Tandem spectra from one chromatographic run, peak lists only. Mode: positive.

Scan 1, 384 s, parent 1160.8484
184.0734  9, 575.4875  3, 597.4836  3, 621.4846  3, 721.4488  4
721.4851  8, 722.4675  4, 722.4911  4, 745.4742  3, 758.5695  61
759.5693  27, 780.5488  100, 781.5529  72, 782.5604  45, 783.5569  8
783.5839  4, 804.5478  38, 805.5525  24, 1160.8334  88

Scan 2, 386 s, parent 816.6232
184.0729  12, 758.5670  100, 816.6154  28

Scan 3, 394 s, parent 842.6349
184.0730  10, 784.5837  100, 842.6350  23

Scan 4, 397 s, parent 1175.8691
184.0778  28, 624.4965  4, 624.5301  15, 732.6324  7, 747.5898  5
749.5031  7, 753.5826  39, 754.6056  7, 758.5606  20, 758.5861  17
759.5720  33, 760.5676  7, 766.5679  12, 767.5999  5, 780.5258  16
780.5740  12, 782.5731  26, 784.5773  100, 784.6089  26, 785.5346  12
785.5953  96, 786.5970  17, 788.5598  10, 806.5250  5, 806.5609  38
806.5945  4, 807.5671  57, 808.5840  56, 808.6149  5, 809.5631  8
809.5982  4

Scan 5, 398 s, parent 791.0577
125.0019  4, 184.0729  100, 185.0769  3, 478.3245  3, 601.5219  4
605.5499  4, 607.5184  5, 649.5094  5, 650.5524  4, 730.4817  3
731.4827  11, 731.5261  3, 732.4862  3, 732.6051  55, 772.5873  4
785.5996  6, 791.0501  55

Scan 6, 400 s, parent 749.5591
364.2593  45, 365.2639  35, 385.2713  79, 386.2750  100, 508.2789  4
509.2860  8, 608.5125  44, 731.5148  5

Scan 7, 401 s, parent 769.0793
124.9995  4, 184.0724  100, 185.0754  9, 186.0756  4, 627.5255  9
731.6016  5, 753.5845  7, 769.0687  4

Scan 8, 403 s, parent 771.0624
124.9986  4, 184.0723  100, 185.0750  26, 186.0766  10, 734.5691  8
735.5535  5, 735.5913  4, 756.5474  10, 757.5509  8, 771.0651  16

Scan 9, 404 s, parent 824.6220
184.0723  40, 185.0748  6, 766.5678  100

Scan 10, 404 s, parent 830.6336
184.0724  14, 647.4988  7, 771.4907  8, 772.5837  100

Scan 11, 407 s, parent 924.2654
221.0788  1, 223.0661  2, 266.9879  1, 268.9795  1, 281.0488  6
297.0879  2, 341.0227  7, 355.0711  21, 371.1006  21, 415.0479  3
429.0842  15, 445.1173  14, 463.1117  1, 503.1108  7, 519.1372  1
519.1632  1, 593.1599  1, 864.5499  2, 889.1838  1, 889.2328  12
924.2634  100

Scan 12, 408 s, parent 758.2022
184.0730  100, 185.0759  4

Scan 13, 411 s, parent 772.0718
184.0731  85, 185.0769  7, 599.4976  9, 600.5081  4, 723.4951  12
724.4960  9, 760.5830  100, 761.5874  89, 772.0726  25

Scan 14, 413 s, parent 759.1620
124.9990  3, 184.0727  100, 185.0752  7

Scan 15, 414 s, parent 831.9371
184.0718  100, 185.0771  10, 186.0770  7, 648.5595  35, 649.5107  20
744.5839  14, 772.4867  12, 772.5510  25, 772.5780  12, 772.6126  6
773.4758  6, 773.5017  16, 773.5897  47, 786.6153  5, 806.5806  4
810.5952  36, 811.6036  25, 812.6044  5

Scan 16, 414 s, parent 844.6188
184.0726  15, 761.5846  3, 786.5988  100, 844.6286  69

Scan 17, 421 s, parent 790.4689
184.0729  100, 185.0759  48, 186.0772  43, 187.0816  10, 649.5195  8
787.5984  8, 788.0945  5

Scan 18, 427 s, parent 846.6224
184.0730  21, 787.6015  15, 788.6044  100

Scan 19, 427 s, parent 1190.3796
184.0730  6, 749.5175  6, 786.5970  68, 787.5864  3, 787.6140  3
808.5794  100, 809.5848  8, 834.5837  4, 1190.3759  88

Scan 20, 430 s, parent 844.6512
184.0728  12, 786.6002  100

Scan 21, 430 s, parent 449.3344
59.0627  100

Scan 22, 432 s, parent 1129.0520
574.5126  18, 575.5173  37, 576.5203  39, 577.5246  15, 1129.0497  100

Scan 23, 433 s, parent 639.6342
88.1143  29, 223.0602  1, 264.2681  6, 510.1689  1, 510.1928  2
534.5302  14, 552.5422  13, 566.3484  2, 622.3183  15, 639.6397  100

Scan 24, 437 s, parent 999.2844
221.0866  1, 267.0079  2, 281.0521  5, 282.0540  1, 341.0089  3
342.0142  1, 355.0633  8, 355.0861  1, 356.0598  5, 356.0764  3
371.1003  12, 372.1005  6, 416.0256  1, 429.0831  6, 430.0904  8
445.1164  5, 446.1045  1, 446.1136  1, 446.1267  3, 503.1041  3
504.0983  3, 504.1240  3, 519.1270  1, 520.1449  1, 627.2862  3
726.1623  1, 765.6539  1, 766.6370  1, 779.0791  1, 782.6248  1
792.0931  2, 792.6144  1, 964.2490  12, 968.0477  1, 982.5826  1
999.2910  100

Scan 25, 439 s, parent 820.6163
184.0733  17, 762.6010  20, 820.6218  100

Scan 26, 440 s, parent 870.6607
184.0730  11, 785.5845  7, 812.6162  100, 870.6483  72

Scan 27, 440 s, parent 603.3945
279.1191  100

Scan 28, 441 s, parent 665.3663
159.0824  6, 177.0898  7, 215.0865  5, 215.1436  13, 241.0651  5
259.0652  4, 259.0804  4, 271.2010  11, 279.1155  6, 297.1152  4
297.1320  3, 305.0333  8, 315.1383  5, 335.1725  8, 353.1935  5
361.0935  8, 417.1541  7, 511.2014  12, 549.2457  5, 567.2653  74
605.3131  41, 623.3217  100, 648.5369  4, 665.3730  48

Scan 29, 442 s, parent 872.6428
184.0728  11, 219.1731  1, 573.4792  1, 599.4961  1, 785.6369  1
785.6876  1, 813.6163  1, 814.6225  15, 855.6030  1, 872.6508  100

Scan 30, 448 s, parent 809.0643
146.9812  4, 184.0721  36, 624.5649  13, 625.5049  6, 625.5693  66
650.5897  5, 748.5610  20, 749.5577  100, 751.5161  6, 774.5676  6
784.5789  34, 789.6210  4, 790.6561  6

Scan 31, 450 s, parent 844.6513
184.0724  11, 661.5469  5, 784.5806  3, 785.5406  23, 786.5966  100

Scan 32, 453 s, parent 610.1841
147.0630  1, 221.0828  6, 267.0011  6, 281.0507  8, 311.2597  11
326.9667  1, 337.2683  2, 339.2900  10, 355.0692  39, 371.0960  2
400.9874  4, 415.0246  1, 415.0434  2, 575.5010  18, 577.1277  3
593.1646  1, 608.2556  1, 610.1814  100

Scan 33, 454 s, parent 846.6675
184.0725  12, 788.6136  100

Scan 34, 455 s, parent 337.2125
59.0631  100, 67.0556  3, 201.0511  5, 279.0839  7, 337.2091  34

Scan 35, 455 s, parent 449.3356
59.0628  48, 419.3079  10, 449.3393  100

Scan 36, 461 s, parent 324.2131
149.0234  75, 205.0820  45, 247.1578  6, 279.1610  68, 279.1913  8
289.1625  6, 307.2055  12, 324.2142  100

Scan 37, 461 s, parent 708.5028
439.2030  1, 495.2621  9, 551.3276  13, 607.3896  21, 663.4534  47
667.2307  2, 708.5101  100

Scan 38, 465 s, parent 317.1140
256.9479  4, 256.9676  9, 282.1773  3, 282.2639  1, 317.1144  100

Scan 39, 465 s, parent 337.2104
59.0629  100, 279.0963  5, 337.2102  55

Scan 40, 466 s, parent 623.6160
59.0614  7, 253.2835  3, 588.5143  3, 623.6192  100

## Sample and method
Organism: Homo sapiens
Clinical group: fatty liver disease (NAFLD)
Method: positive mode QTOF
Time: 12 months
Treatment: subcutaneous leptin
Material: serum
Data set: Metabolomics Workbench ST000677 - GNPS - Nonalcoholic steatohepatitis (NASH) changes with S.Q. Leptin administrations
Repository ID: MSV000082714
